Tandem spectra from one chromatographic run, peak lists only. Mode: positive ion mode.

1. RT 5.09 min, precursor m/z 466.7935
1. (89.061 17%)
2. (166.091 9%)
3. (171.138 100%)
4. (172.143 11%)
5. (173.142 7%)
6. (196.190 7%)
7. (273.160 7%)
8. (347.180 8%)
9. (407.197 10%)
10. (466.793 13%)

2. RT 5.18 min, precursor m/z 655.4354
1. (325.251 45%)
2. (326.257 19%)
3. (343.137 14%)
4. (353.246 31%)
5. (371.256 100%)
6. (372.265 30%)
7. (389.268 52%)
8. (390.274 24%)
9. (653.282 17%)
10. (655.432 19%)

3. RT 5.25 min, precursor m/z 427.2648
1. (211.205 5%)
2. (216.069 6%)
3. (254.247 13%)
4. (285.242 100%)
5. (286.245 28%)
6. (365.206 11%)
7. (408.250 12%)
8. (409.251 5%)
9. (427.265 9%)

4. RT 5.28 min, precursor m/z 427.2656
1. (211.206 4%)
2. (254.250 21%)
3. (255.251 4%)
4. (285.242 100%)
5. (286.242 21%)
6. (365.212 10%)
7. (408.251 23%)
8. (409.250 4%)
9. (425.265 3%)
10. (427.264 8%)

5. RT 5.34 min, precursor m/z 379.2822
1. (132.061 8%)
2. (135.118 6%)
3. (152.148 7%)
4. (221.028 7%)
5. (227.200 7%)
6. (258.094 6%)
7. (337.176 17%)
8. (377.270 18%)
9. (377.728 8%)
10. (379.278 100%)

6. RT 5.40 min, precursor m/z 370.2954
1. (118.048 43%)
2. (131.082 8%)
3. (213.169 8%)
4. (225.174 8%)
5. (270.246 16%)
6. (327.207 13%)
7. (345.215 18%)
8. (346.219 13%)
9. (355.266 15%)
10. (370.298 100%)

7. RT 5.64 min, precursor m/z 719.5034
1. (89.059 7%)
2. (133.085 5%)
3. (199.170 100%)
4. (200.172 14%)
5. (701.469 8%)
6. (719.497 21%)

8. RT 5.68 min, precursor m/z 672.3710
1. (162.077 27%)
2. (199.169 100%)
3. (200.172 18%)
4. (339.289 43%)
5. (340.294 10%)
6. (493.291 8%)
7. (657.442 13%)
8. (669.308 16%)
9. (670.310 7%)
10. (672.378 26%)

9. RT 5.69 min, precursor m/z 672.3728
1. (89.059 17%)
2. (162.075 63%)
3. (199.169 80%)
4. (339.290 100%)
5. (340.290 12%)
6. (622.403 21%)
7. (657.447 12%)
8. (669.312 29%)
9. (670.313 15%)
10. (672.366 57%)

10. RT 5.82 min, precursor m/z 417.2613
1. (125.019 3%)
2. (125.098 4%)
3. (201.840 4%)
4. (221.152 3%)
5. (285.146 3%)
6. (295.229 4%)
7. (315.227 3%)
8. (415.250 4%)
9. (415.311 4%)
10. (417.261 100%)

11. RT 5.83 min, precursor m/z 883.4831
1. (177.109 14%)
2. (313.275 18%)
3. (454.283 12%)
4. (537.275 15%)
5. (718.416 12%)
6. (763.521 30%)
7. (781.530 24%)
8. (782.530 100%)
9. (783.529 37%)
10. (803.572 33%)

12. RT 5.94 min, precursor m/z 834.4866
1. (733.549 4%)
2. (734.554 3%)
3. (737.504 100%)
4. (738.507 43%)
5. (739.504 6%)
6. (759.552 4%)

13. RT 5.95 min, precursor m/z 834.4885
1. (737.503 100%)
2. (738.509 38%)
3. (739.517 8%)

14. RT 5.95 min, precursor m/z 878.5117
1. (480.307 7%)
2. (777.581 4%)
3. (781.530 100%)
4. (782.535 46%)
5. (783.531 12%)
6. (784.539 4%)

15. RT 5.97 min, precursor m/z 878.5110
1. (339.293 3%)
2. (480.309 10%)
3. (777.575 4%)
4. (781.529 100%)
5. (782.533 36%)
6. (783.532 10%)
7. (803.576 3%)

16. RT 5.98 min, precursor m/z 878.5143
1. (339.289 5%)
2. (480.308 14%)
3. (763.518 3%)
4. (777.566 4%)
5. (781.528 100%)
6. (782.532 40%)
7. (783.534 8%)
8. (784.539 3%)
9. (803.575 5%)

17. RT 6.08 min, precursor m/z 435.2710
1. (105.074 6%)
2. (114.090 8%)
3. (160.097 26%)
4. (182.055 11%)
5. (347.181 100%)
6. (348.188 17%)
7. (417.263 8%)
8. (433.202 5%)
9. (433.250 5%)
10. (435.270 23%)

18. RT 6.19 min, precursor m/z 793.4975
1. (89.059 17%)
2. (133.085 21%)
3. (177.111 11%)
4. (227.200 100%)
5. (228.204 21%)
6. (247.206 9%)
7. (790.554 40%)
8. (790.999 32%)
9. (791.503 32%)
10. (791.548 19%)

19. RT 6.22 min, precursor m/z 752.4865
1. (89.059 3%)
2. (133.085 3%)
3. (177.112 2%)
4. (227.200 2%)
5. (228.203 2%)
6. (551.305 3%)
7. (749.453 8%)
8. (749.952 6%)
9. (750.452 3%)
10. (752.487 100%)

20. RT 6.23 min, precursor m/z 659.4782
1. (89.059 7%)
2. (133.086 9%)
3. (177.112 5%)
4. (227.201 100%)
5. (228.204 16%)
6. (641.448 11%)
7. (642.453 4%)
8. (659.478 17%)

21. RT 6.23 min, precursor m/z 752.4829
1. (89.060 2%)
2. (133.086 3%)
3. (177.112 2%)
4. (227.200 2%)
5. (228.204 2%)
6. (551.304 3%)
7. (749.454 3%)
8. (749.952 3%)
9. (752.487 100%)

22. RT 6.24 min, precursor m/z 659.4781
1. (89.059 6%)
2. (133.085 8%)
3. (177.111 5%)
4. (227.201 100%)
5. (228.204 15%)
6. (641.449 16%)
7. (642.450 6%)
8. (659.478 24%)

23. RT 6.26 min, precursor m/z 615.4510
1. (89.059 5%)
2. (133.086 6%)
3. (177.112 3%)
4. (227.201 100%)
5. (228.204 16%)
6. (597.421 18%)
7. (598.424 6%)
8. (615.451 19%)

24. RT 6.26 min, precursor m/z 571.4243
1. (89.060 4%)
2. (133.086 5%)
3. (177.113 3%)
4. (227.201 100%)
5. (228.204 15%)
6. (553.395 18%)
7. (554.398 5%)
8. (571.425 11%)

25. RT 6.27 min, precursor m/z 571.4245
1. (89.059 4%)
2. (133.085 4%)
3. (227.201 100%)
4. (228.204 14%)
5. (553.396 15%)
6. (554.398 4%)
7. (571.427 8%)

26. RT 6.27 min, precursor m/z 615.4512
1. (89.059 4%)
2. (133.085 5%)
3. (227.201 100%)
4. (228.204 16%)
5. (597.422 15%)
6. (598.425 5%)
7. (615.451 16%)

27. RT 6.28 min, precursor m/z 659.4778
1. (89.059 6%)
2. (133.086 6%)
3. (227.200 100%)
4. (228.204 17%)
5. (641.447 11%)
6. (642.453 4%)
7. (659.478 18%)

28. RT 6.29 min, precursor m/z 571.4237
1. (89.059 4%)
2. (133.086 4%)
3. (227.200 100%)
4. (228.204 15%)
5. (553.395 16%)
6. (554.399 5%)
7. (571.425 9%)

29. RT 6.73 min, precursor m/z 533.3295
1. (89.057 5%)
2. (133.084 17%)
3. (144.078 6%)
4. (166.094 6%)
5. (188.100 7%)
6. (255.233 60%)
7. (256.239 20%)
8. (522.330 5%)
9. (531.385 61%)
10. (533.334 100%)

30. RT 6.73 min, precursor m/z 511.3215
1. (89.059 9%)
2. (123.118 5%)
3. (133.085 8%)
4. (227.203 7%)
5. (231.128 4%)
6. (255.231 100%)
7. (256.234 25%)
8. (508.304 6%)
9. (508.842 8%)
10. (511.318 99%)

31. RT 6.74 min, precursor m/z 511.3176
1. (89.058 9%)
2. (133.086 11%)
3. (177.112 7%)
4. (255.232 76%)
5. (256.235 17%)
6. (500.831 4%)
7. (508.299 5%)
8. (508.841 5%)
9. (509.299 4%)
10. (511.318 100%)

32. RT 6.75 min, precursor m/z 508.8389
1. (89.058 10%)
2. (133.085 12%)
3. (144.080 5%)
4. (177.110 7%)
5. (255.232 100%)
6. (256.236 15%)
7. (315.212 5%)
8. (500.329 6%)
9. (506.295 5%)
10. (507.293 14%)

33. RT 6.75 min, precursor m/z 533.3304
1. (89.059 10%)
2. (133.083 6%)
3. (134.090 5%)
4. (227.200 9%)
5. (255.231 87%)
6. (256.233 9%)
7. (257.237 7%)
8. (530.862 7%)
9. (531.386 39%)
10. (533.331 100%)

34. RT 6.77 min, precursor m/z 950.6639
1. (89.060 8%)
2. (133.086 13%)
3. (177.110 3%)
4. (255.232 100%)
5. (256.235 17%)
6. (950.664 47%)

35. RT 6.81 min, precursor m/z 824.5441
1. (255.232 3%)
2. (256.236 2%)
3. (595.334 2%)
4. (820.588 3%)
5. (821.586 1%)
6. (824.544 100%)

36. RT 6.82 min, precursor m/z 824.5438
1. (255.231 3%)
2. (256.236 3%)
3. (257.237 1%)
4. (595.331 2%)
5. (820.592 3%)
6. (821.590 2%)
7. (824.544 100%)

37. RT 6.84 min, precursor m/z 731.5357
1. (89.059 5%)
2. (133.085 7%)
3. (255.232 100%)
4. (256.235 18%)
5. (713.506 7%)
6. (731.536 17%)

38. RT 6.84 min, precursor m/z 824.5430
1. (255.231 3%)
2. (256.235 3%)
3. (595.332 2%)
4. (820.586 3%)
5. (821.592 1%)
6. (824.544 100%)

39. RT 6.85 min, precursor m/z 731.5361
1. (89.059 5%)
2. (133.085 6%)
3. (255.232 100%)
4. (256.235 17%)
5. (713.504 12%)
6. (714.506 5%)
7. (731.535 37%)

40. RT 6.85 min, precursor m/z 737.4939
1. (735.488 100%)
2. (737.495 10%)

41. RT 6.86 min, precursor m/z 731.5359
1. (89.059 5%)
2. (133.086 7%)
3. (255.232 100%)
4. (256.235 19%)
5. (713.504 8%)
6. (731.536 21%)

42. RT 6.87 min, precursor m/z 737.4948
1. (735.488 100%)
2. (737.494 10%)

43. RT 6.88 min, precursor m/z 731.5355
1. (89.059 5%)
2. (133.085 7%)
3. (255.232 100%)
4. (256.235 16%)
5. (713.505 6%)
6. (731.537 17%)

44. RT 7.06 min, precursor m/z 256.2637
1. (83.089 1%)
2. (88.075 4%)
3. (116.105 2%)
4. (123.117 1%)
5. (163.847 2%)
6. (172.160 1%)
7. (175.153 1%)
8. (186.182 1%)
9. (200.201 1%)
10. (256.265 100%)

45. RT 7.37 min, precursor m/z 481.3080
1. (87.044 4%)
2. (89.059 14%)
3. (133.085 20%)
4. (177.111 4%)
5. (239.236 5%)
6. (283.262 90%)
7. (284.266 15%)
8. (285.268 3%)
9. (479.328 6%)
10. (481.307 100%)

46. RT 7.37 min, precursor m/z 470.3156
1. (89.060 8%)
2. (133.087 9%)
3. (166.088 6%)
4. (210.127 4%)
5. (221.230 4%)
6. (239.238 5%)
7. (283.263 100%)
8. (284.268 23%)
9. (289.295 5%)
10. (470.309 5%)

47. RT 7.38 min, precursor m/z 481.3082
1. (89.059 10%)
2. (133.085 10%)
3. (146.092 3%)
4. (155.097 3%)
5. (177.111 9%)
6. (239.242 3%)
7. (283.263 61%)
8. (284.265 16%)
9. (479.338 7%)
10. (481.306 100%)

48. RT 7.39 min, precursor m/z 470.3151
1. (87.043 5%)
2. (89.060 6%)
3. (133.085 6%)
4. (188.068 5%)
5. (188.103 7%)
6. (239.239 6%)
7. (283.214 6%)
8. (283.264 100%)
9. (284.267 21%)
10. (470.322 16%)

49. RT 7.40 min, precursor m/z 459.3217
1. (89.059 14%)
2. (109.102 5%)
3. (131.071 4%)
4. (133.087 20%)
5. (177.111 26%)
6. (221.142 5%)
7. (283.262 100%)
8. (284.267 26%)
9. (457.275 4%)
10. (457.348 4%)

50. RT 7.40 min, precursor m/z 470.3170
1. (109.104 10%)
2. (123.118 10%)
3. (133.087 9%)
4. (146.061 6%)
5. (151.117 10%)
6. (185.099 7%)
7. (205.098 10%)
8. (239.238 13%)
9. (283.264 100%)
10. (284.269 19%)

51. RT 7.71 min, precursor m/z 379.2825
1. (133.076 8%)
2. (133.099 9%)
3. (161.097 11%)
4. (179.108 8%)
5. (292.950 10%)
6. (318.116 9%)
7. (337.187 9%)
8. (377.277 17%)
9. (377.303 14%)
10. (379.283 100%)

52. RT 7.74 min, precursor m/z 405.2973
1. (123.113 5%)
2. (238.987 5%)
3. (239.040 11%)
4. (257.046 9%)
5. (283.266 6%)
6. (365.173 5%)
7. (366.176 5%)
8. (385.340 10%)
9. (403.345 6%)
10. (405.297 100%)

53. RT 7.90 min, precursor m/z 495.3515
1. (89.059 20%)
2. (133.085 27%)
3. (177.112 16%)
4. (199.126 3%)
5. (221.136 4%)
6. (311.295 100%)
7. (312.299 23%)
8. (313.301 3%)

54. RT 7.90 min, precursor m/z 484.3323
1. (89.058 12%)
2. (99.115 5%)
3. (133.086 16%)
4. (166.092 5%)
5. (171.136 5%)
6. (267.272 7%)
7. (311.294 100%)
8. (312.296 11%)
9. (313.273 5%)
10. (482.349 5%)

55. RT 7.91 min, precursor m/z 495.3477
1. (87.044 4%)
2. (89.059 23%)
3. (102.067 3%)
4. (133.085 21%)
5. (155.098 4%)
6. (177.111 12%)
7. (221.138 6%)
8. (267.268 5%)
9. (311.294 100%)
10. (312.299 24%)

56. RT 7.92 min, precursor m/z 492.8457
1. (87.045 4%)
2. (89.059 23%)
3. (133.084 14%)
4. (177.110 14%)
5. (221.139 4%)
6. (297.283 5%)
7. (311.294 100%)
8. (312.299 24%)
9. (313.299 4%)
10. (353.218 4%)

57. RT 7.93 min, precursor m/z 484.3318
1. (89.060 6%)
2. (109.102 5%)
3. (133.084 8%)
4. (137.131 4%)
5. (166.092 6%)
6. (267.265 5%)
7. (311.294 100%)
8. (312.299 23%)
9. (313.303 4%)
10. (481.347 4%)

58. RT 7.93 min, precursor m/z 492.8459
1. (89.058 18%)
2. (133.085 18%)
3. (177.115 7%)
4. (221.137 5%)
5. (311.294 100%)
6. (312.298 20%)

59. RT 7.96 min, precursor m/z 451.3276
1. (87.042 7%)
2. (89.060 20%)
3. (97.099 9%)
4. (133.088 19%)
5. (177.113 11%)
6. (183.176 4%)
7. (227.195 5%)
8. (309.189 5%)
9. (311.292 100%)
10. (312.296 28%)

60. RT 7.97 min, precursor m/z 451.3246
1. (85.101 5%)
2. (89.059 35%)
3. (98.983 7%)
4. (133.083 21%)
5. (155.104 4%)
6. (177.112 12%)
7. (221.138 6%)
8. (311.296 100%)
9. (312.298 25%)
10. (397.241 4%)

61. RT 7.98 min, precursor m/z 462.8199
1. (89.058 37%)
2. (177.116 10%)
3. (182.069 10%)
4. (225.040 14%)
5. (239.150 14%)
6. (283.260 26%)
7. (311.293 100%)
8. (312.298 23%)
9. (409.754 10%)
10. (432.359 9%)

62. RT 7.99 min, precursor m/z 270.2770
1. (85.098 7%)
2. (224.072 6%)
3. (270.278 100%)

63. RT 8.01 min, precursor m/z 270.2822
1. (91.049 9%)
2. (151.152 9%)
3. (213.018 10%)
4. (270.279 100%)

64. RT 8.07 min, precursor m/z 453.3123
1. (83.087 5%)
2. (98.985 13%)
3. (119.084 5%)
4. (128.106 5%)
5. (174.110 6%)
6. (265.254 8%)
7. (268.300 5%)
8. (388.247 7%)
9. (436.037 4%)
10. (453.319 100%)

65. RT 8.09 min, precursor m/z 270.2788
1. (98.104 3%)
2. (99.118 7%)
3. (121.105 3%)
4. (253.298 5%)
5. (270.276 100%)

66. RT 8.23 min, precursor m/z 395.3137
1. (122.981 5%)
2. (125.132 7%)
3. (181.084 6%)
4. (201.916 7%)
5. (299.233 5%)
6. (319.196 5%)
7. (353.829 7%)
8. (393.220 11%)
9. (393.314 8%)
10. (395.312 100%)

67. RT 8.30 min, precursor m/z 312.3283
1. (111.062 5%)
2. (117.072 4%)
3. (135.118 11%)
4. (153.129 5%)
5. (185.153 8%)
6. (267.029 7%)
7. (269.303 4%)
8. (270.274 5%)
9. (294.313 4%)
10. (312.326 100%)

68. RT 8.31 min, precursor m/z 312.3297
1. (196.168 79%)
2. (257.194 100%)

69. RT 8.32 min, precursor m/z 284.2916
1. (95.080 5%)
2. (97.101 7%)
3. (158.109 5%)
4. (185.155 5%)
5. (193.114 7%)
6. (258.284 7%)
7. (265.252 5%)
8. (266.280 5%)
9. (280.983 5%)
10. (284.296 100%)

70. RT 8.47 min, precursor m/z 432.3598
1. (85.105 7%)
2. (98.984 100%)
3. (123.119 5%)
4. (125.127 5%)
5. (191.109 24%)
6. (194.998 6%)
7. (196.974 7%)
8. (197.009 8%)
9. (207.866 5%)
10. (267.178 7%)

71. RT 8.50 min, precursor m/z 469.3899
1. (97.103 4%)
2. (195.125 3%)
3. (209.077 4%)
4. (233.187 3%)
5. (234.077 3%)
6. (411.767 3%)
7. (429.799 4%)
8. (466.535 4%)
9. (467.327 10%)
10. (469.387 100%)

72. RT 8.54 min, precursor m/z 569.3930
1. (87.046 49%)
2. (115.111 65%)
3. (117.090 96%)
4. (173.153 100%)
5. (185.135 37%)
6. (231.202 65%)
7. (275.110 52%)
8. (311.306 61%)
9. (566.555 42%)
10. (567.434 37%)

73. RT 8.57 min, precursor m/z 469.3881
1. (81.069 2%)
2. (98.102 1%)
3. (126.022 3%)
4. (132.021 1%)
5. (177.130 1%)
6. (208.178 1%)
7. (379.306 1%)
8. (467.334 24%)
9. (467.539 2%)
10. (469.387 100%)

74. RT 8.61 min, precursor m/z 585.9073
1. (87.043 6%)
2. (115.072 12%)
3. (117.093 8%)
4. (133.085 9%)
5. (199.169 7%)
6. (227.200 100%)
7. (567.497 8%)
8. (582.367 9%)
9. (583.404 10%)
10. (585.916 10%)

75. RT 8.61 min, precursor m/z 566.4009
1. (99.084 12%)
2. (133.087 13%)
3. (135.115 9%)
4. (183.178 11%)
5. (199.128 8%)
6. (227.201 100%)
7. (228.201 18%)
8. (282.278 27%)
9. (311.317 10%)
10. (564.390 10%)

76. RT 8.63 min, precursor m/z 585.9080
1. (109.097 10%)
2. (133.092 11%)
3. (177.112 10%)
4. (227.201 100%)
5. (228.205 12%)
6. (334.247 8%)
7. (360.276 8%)
8. (465.391 8%)
9. (567.496 19%)
10. (585.904 18%)

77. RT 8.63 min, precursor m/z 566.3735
1. (89.060 11%)
2. (117.093 11%)
3. (177.117 10%)
4. (227.199 100%)
5. (228.200 14%)
6. (310.310 18%)
7. (327.336 14%)
8. (563.896 12%)
9. (564.427 17%)
10. (566.371 87%)

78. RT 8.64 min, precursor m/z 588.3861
1. (117.092 17%)
2. (199.168 11%)
3. (227.199 96%)
4. (228.204 15%)
5. (558.014 11%)
6. (568.505 12%)
7. (585.449 10%)
8. (585.903 16%)
9. (586.409 26%)
10. (588.383 100%)

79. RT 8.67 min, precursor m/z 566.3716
1. (89.062 5%)
2. (95.085 5%)
3. (183.173 5%)
4. (199.167 7%)
5. (227.200 44%)
6. (228.206 10%)
7. (255.232 5%)
8. (282.279 5%)
9. (299.306 4%)
10. (566.372 100%)

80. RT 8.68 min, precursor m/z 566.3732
1. (227.201 38%)
2. (282.279 27%)
3. (283.286 11%)
4. (284.299 7%)
5. (309.327 11%)
6. (310.308 27%)
7. (311.316 14%)
8. (563.370 8%)
9. (564.386 9%)
10. (566.374 100%)

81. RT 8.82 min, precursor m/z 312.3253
1. (82.071 8%)
2. (111.119 10%)
3. (121.100 5%)
4. (194.162 6%)
5. (268.297 6%)
6. (292.260 5%)
7. (293.210 6%)
8. (310.300 8%)
9. (310.330 7%)
10. (312.329 100%)

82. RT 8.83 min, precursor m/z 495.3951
1. (98.983 100%)
2. (116.992 11%)
3. (133.084 26%)
4. (140.996 10%)
5. (267.172 39%)
6. (268.176 14%)
7. (435.355 37%)
8. (436.362 11%)
9. (457.358 10%)
10. (493.223 17%)

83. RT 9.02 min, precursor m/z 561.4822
1. (124.086 8%)
2. (279.233 20%)
3. (281.294 14%)
4. (282.278 100%)
5. (283.281 8%)
6. (299.302 15%)
7. (309.326 19%)
8. (310.310 74%)
9. (327.334 14%)
10. (559.384 13%)

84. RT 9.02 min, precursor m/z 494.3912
1. (85.103 7%)
2. (89.055 7%)
3. (98.983 100%)
4. (116.993 7%)
5. (205.090 7%)
6. (263.268 7%)
7. (267.173 26%)
8. (399.812 8%)
9. (435.364 17%)
10. (492.535 8%)

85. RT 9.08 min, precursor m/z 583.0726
1. (117.091 15%)
2. (227.203 18%)
3. (228.202 17%)
4. (255.232 12%)
5. (324.286 12%)
6. (563.495 18%)
7. (579.547 15%)
8. (580.385 93%)
9. (580.889 100%)
10. (581.392 38%)

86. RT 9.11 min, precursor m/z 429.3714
1. (149.095 14%)
2. (151.074 14%)
3. (163.120 7%)
4. (165.091 56%)
5. (166.097 9%)
6. (167.071 14%)
7. (191.104 8%)
8. (414.295 7%)
9. (427.306 17%)
10. (429.376 100%)

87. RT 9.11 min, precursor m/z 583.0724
1. (81.033 8%)
2. (117.092 16%)
3. (227.194 12%)
4. (282.276 13%)
5. (310.310 9%)
6. (464.376 8%)
7. (580.326 10%)
8. (580.391 100%)
9. (580.889 88%)
10. (581.407 27%)

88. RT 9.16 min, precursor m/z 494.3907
1. (98.984 100%)
2. (113.134 10%)
3. (116.995 16%)
4. (159.115 8%)
5. (255.229 11%)
6. (267.178 13%)
7. (403.253 8%)
8. (435.356 43%)
9. (453.330 13%)
10. (466.384 8%)

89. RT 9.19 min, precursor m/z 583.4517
1. (581.438 100%)
2. (583.451 24%)

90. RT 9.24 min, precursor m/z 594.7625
1. (81.028 18%)
2. (117.090 100%)
3. (175.132 62%)
4. (186.123 56%)
5. (195.148 18%)
6. (215.146 22%)
7. (233.175 30%)
8. (291.213 18%)
9. (310.312 46%)
10. (352.250 21%)

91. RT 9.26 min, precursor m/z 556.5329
1. (87.042 22%)
2. (124.087 29%)
3. (171.140 21%)
4. (227.202 100%)
5. (264.272 21%)
6. (283.259 28%)
7. (536.500 20%)
8. (538.513 29%)
9. (554.478 24%)
10. (556.536 60%)

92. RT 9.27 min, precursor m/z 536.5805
1. (87.045 16%)
2. (151.114 9%)
3. (198.915 18%)
4. (250.250 11%)
5. (282.280 60%)
6. (283.287 11%)
7. (299.305 20%)
8. (325.296 8%)
9. (534.557 13%)
10. (536.578 100%)

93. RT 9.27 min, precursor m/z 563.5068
1. (227.204 7%)
2. (281.295 24%)
3. (282.280 92%)
4. (283.281 8%)
5. (299.308 21%)
6. (309.325 11%)
7. (310.311 100%)
8. (311.311 11%)
9. (327.337 22%)
10. (561.324 25%)

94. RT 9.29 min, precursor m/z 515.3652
1. (87.047 66%)
2. (115.075 60%)
3. (174.050 46%)
4. (176.959 55%)
5. (227.199 100%)
6. (228.206 57%)
7. (283.262 63%)
8. (469.284 39%)
9. (473.267 39%)
10. (479.346 48%)

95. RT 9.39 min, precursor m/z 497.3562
1. (98.984 100%)
2. (235.099 15%)
3. (261.127 10%)
4. (267.168 21%)
5. (435.349 12%)
6. (457.335 22%)
7. (478.495 14%)
8. (494.567 11%)
9. (495.569 15%)
10. (497.353 25%)

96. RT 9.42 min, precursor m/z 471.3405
1. (133.019 8%)
2. (133.086 10%)
3. (206.087 8%)
4. (300.262 8%)
5. (365.269 10%)
6. (395.720 9%)
7. (453.266 12%)
8. (454.378 10%)
9. (468.358 9%)
10. (471.337 100%)

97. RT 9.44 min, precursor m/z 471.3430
1. (104.996 100%)
2. (117.070 64%)
3. (133.085 70%)
4. (142.169 59%)
5. (159.105 48%)
6. (215.092 70%)
7. (247.125 73%)
8. (306.283 86%)
9. (436.293 57%)
10. (452.387 52%)

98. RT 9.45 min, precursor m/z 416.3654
1. (147.120 7%)
2. (150.066 24%)
3. (151.075 82%)
4. (152.080 10%)
5. (163.072 6%)
6. (177.088 15%)
7. (191.107 16%)
8. (205.118 6%)
9. (219.137 8%)
10. (416.366 100%)

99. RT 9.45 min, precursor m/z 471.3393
1. (97.103 6%)
2. (104.993 9%)
3. (283.268 6%)
4. (307.114 9%)
5. (451.457 6%)
6. (468.925 6%)
7. (469.305 8%)
8. (469.391 6%)
9. (469.528 7%)
10. (471.333 100%)

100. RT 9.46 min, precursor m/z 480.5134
1. (98.983 35%)
2. (116.991 9%)
3. (144.148 11%)
4. (204.121 6%)
5. (226.215 6%)
6. (267.168 11%)
7. (270.257 6%)
8. (282.285 6%)
9. (383.322 6%)
10. (480.517 100%)

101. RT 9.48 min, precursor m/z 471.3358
1. (98.985 10%)
2. (104.992 17%)
3. (162.909 9%)
4. (188.068 8%)
5. (203.178 9%)
6. (212.093 9%)
7. (227.203 11%)
8. (424.343 10%)
9. (433.255 8%)
10. (471.331 100%)

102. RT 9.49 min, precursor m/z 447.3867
1. (123.114 10%)
2. (135.078 27%)
3. (150.086 8%)
4. (165.091 32%)
5. (205.199 9%)
6. (399.233 29%)
7. (429.377 25%)
8. (444.317 12%)
9. (445.238 100%)
10. (447.386 16%)

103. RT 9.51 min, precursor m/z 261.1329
1. (172.221 13%)
2. (175.040 7%)
3. (175.060 5%)
4. (205.048 5%)
5. (261.130 100%)

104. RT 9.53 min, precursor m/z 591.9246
1. (121.096 41%)
2. (255.234 39%)
3. (283.260 48%)
4. (310.313 100%)
5. (533.362 44%)
6. (589.349 47%)
7. (589.404 36%)
8. (589.905 41%)
9. (590.396 42%)
10. (591.924 54%)

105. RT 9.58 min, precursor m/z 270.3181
1. (85.102 11%)
2. (99.119 7%)
3. (268.768 5%)
4. (270.314 100%)

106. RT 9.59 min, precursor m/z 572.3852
1. (255.236 16%)
2. (266.285 18%)
3. (511.370 16%)
4. (552.534 42%)
5. (553.536 37%)
6. (569.421 16%)
7. (569.476 14%)
8. (570.480 19%)
9. (570.540 38%)
10. (572.391 100%)

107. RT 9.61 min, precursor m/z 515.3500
1. (122.120 7%)
2. (209.163 6%)
3. (219.215 8%)
4. (274.182 8%)
5. (413.254 6%)
6. (420.914 8%)
7. (512.379 8%)
8. (512.555 8%)
9. (513.518 8%)
10. (515.354 100%)

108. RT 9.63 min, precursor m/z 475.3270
1. (98.924 5%)
2. (98.984 100%)
3. (127.041 6%)
4. (267.177 12%)
5. (313.271 15%)
6. (435.360 14%)
7. (472.342 6%)
8. (473.305 15%)
9. (473.347 7%)
10. (475.327 11%)

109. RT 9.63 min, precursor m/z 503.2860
1. (89.056 8%)
2. (240.237 9%)
3. (283.265 13%)
4. (292.304 9%)
5. (411.282 8%)
6. (415.051 12%)
7. (457.274 21%)
8. (500.359 14%)
9. (501.344 30%)
10. (503.282 100%)

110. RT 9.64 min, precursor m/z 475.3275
1. (98.984 100%)
2. (116.996 7%)
3. (267.172 21%)
4. (268.176 10%)
5. (313.277 7%)
6. (435.366 20%)
7. (472.330 7%)
8. (473.275 8%)
9. (473.317 21%)
10. (475.329 13%)

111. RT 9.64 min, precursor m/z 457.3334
1. (109.101 5%)
2. (119.090 10%)
3. (188.041 6%)
4. (234.116 6%)
5. (245.164 5%)
6. (414.306 5%)
7. (416.389 5%)
8. (454.520 5%)
9. (455.057 7%)
10. (457.340 100%)

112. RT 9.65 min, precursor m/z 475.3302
1. (98.983 100%)
2. (116.995 9%)
3. (169.197 6%)
4. (267.169 12%)
5. (355.283 7%)
6. (435.365 17%)
7. (472.329 14%)
8. (473.266 7%)
9. (473.310 13%)
10. (475.326 10%)

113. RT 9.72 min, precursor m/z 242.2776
1. (85.101 100%)
2. (97.105 29%)
3. (141.104 37%)
4. (153.061 33%)
5. (163.142 48%)
6. (180.034 27%)
7. (240.217 29%)

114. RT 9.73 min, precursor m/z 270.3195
1. (85.099 3%)
2. (112.083 5%)
3. (141.008 6%)
4. (270.317 100%)

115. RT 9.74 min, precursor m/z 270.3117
1. (85.081 5%)
2. (85.103 4%)
3. (127.150 3%)
4. (156.010 5%)
5. (213.150 3%)
6. (230.141 3%)
7. (253.086 4%)
8. (270.315 100%)

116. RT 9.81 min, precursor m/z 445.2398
1. (76.997 6%)
2. (135.115 6%)
3. (183.059 6%)
4. (269.166 6%)
5. (295.194 6%)
6. (369.351 7%)
7. (443.201 6%)
8. (443.297 26%)
9. (443.338 33%)
10. (445.242 100%)

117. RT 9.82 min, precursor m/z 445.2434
1. (251.888 6%)
2. (342.208 8%)
3. (372.180 7%)
4. (391.821 7%)
5. (398.825 8%)
6. (400.229 9%)
7. (443.134 6%)
8. (443.299 13%)
9. (443.336 45%)
10. (445.242 100%)

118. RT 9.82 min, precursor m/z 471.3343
1. (98.983 42%)
2. (105.069 29%)
3. (185.117 26%)
4. (370.234 41%)
5. (400.397 28%)
6. (425.323 42%)
7. (461.753 45%)
8. (468.466 32%)
9. (469.205 33%)
10. (469.310 100%)

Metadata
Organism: Homo sapiens
Instrument: maXis impact HD
Preparation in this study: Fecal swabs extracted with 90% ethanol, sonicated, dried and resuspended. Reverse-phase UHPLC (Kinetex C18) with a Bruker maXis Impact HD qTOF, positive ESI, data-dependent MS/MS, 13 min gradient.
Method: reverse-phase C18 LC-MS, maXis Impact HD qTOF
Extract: 90% ethanol-water
Material: stool (fecal swab)
Title: American Gut Phase 1 - Metabolomics
Keywords: human, stool, fecal, metabolome
MassIVE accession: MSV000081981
